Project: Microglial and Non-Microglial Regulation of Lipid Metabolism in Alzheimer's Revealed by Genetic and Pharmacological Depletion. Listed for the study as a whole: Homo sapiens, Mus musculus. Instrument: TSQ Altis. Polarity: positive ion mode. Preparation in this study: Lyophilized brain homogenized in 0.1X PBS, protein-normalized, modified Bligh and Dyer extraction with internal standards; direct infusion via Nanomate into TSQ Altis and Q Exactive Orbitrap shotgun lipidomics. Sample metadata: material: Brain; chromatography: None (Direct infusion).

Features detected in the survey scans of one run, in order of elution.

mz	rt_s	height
634.6	392	3.4e5
859.2	392	3.3e5
955.3	392	3.3e5
627.2	392	3.2e5
634.3	392	3.1e5
939.7	392	2.8e5
685.3	392	2.5e5
972.4	392	3.7e5
894.4	392	3.5e5
963.1	392	3.5e5
658.0	392	2.6e5
990.4	392	2.5e5
785.1	393	3.9e5
897.3	393	3.8e5
621.0	393	3.6e5
702.4	393	3.5e5
872.6	393	3.4e5
940.8	393	3.3e5
649.6	393	3.3e5
892.9	393	3.0e5
677.9	393	2.9e5
643.2	393	2.9e5
992.3	393	2.5e5
843.0	394	4.0e5
658.8	394	3.1e5
883.5	394	3.1e5
604.0	394	3.0e5
879.4	395	4.0e5
629.6	395	3.3e5
846.8	395	3.2e5
652.7	395	3.1e5
986.9	395	2.9e5
699.7	395	2.8e5
965.8	395	2.6e5
811.1	395	2.5e5
951.4	396	3.9e5
829.4	396	3.7e5
642.9	396	3.1e5
862.3	396	3.0e5
991.7	396	2.7e5
886.3	396	2.6e5
995.8	396	2.6e5
670.9	396	2.4e5
913.4	396	4.0e5
963.6	396	3.8e5
732.9	396	3.4e5
640.0	396	3.3e5
713.7	396	3.2e5
667.5	396	3.2e5
622.8	396	3.0e5
716.2	396	2.8e5
882.6	397	3.8e5
727.9	397	3.6e5
906.7	397	3.5e5
925.8	397	3.4e5
936.4	397	3.3e5
975.8	397	2.7e5
752.9	398	3.9e5
619.3	398	3.3e5
970.7	398	2.8e5
601.0	399	4.0e5
726.0	399	3.4e5
958.8	399	3.1e5
714.5	399	2.7e5
910.0	399	2.7e5
960.9	399	2.6e5
668.0	399	2.3e5
623.3	399	2.0e5
891.7	400	3.3e5
601.3	400	3.2e5
661.9	400	3.1e5
710.2	400	3.1e5
952.2	400	3.1e5
686.1	400	3.1e5
689.2	400	2.2e5
638.7	400	3.8e5
913.9	400	3.3e5
657.7	400	3.0e5
691.0	400	2.9e5
609.9	400	2.9e5
973.5	400	2.9e5
688.4	400	2.8e5
690.3	400	2.6e5
679.8	401	3.9e5
727.7	401	3.5e5
871.8	401	3.2e5
865.0	401	3.1e5
852.8	401	3.1e5
933.7	401	3.1e5
728.4	401	2.9e5
612.4	401	2.7e5
982.8	401	2.1e5
943.0	401	1.6e5
662.9	402	3.5e5
611.5	402	2.8e5
870.2	402	2.6e5
990.0	402	2.4e5
656.7	402	2.3e5
744.7	403	3.9e5
763.2	403	3.7e5
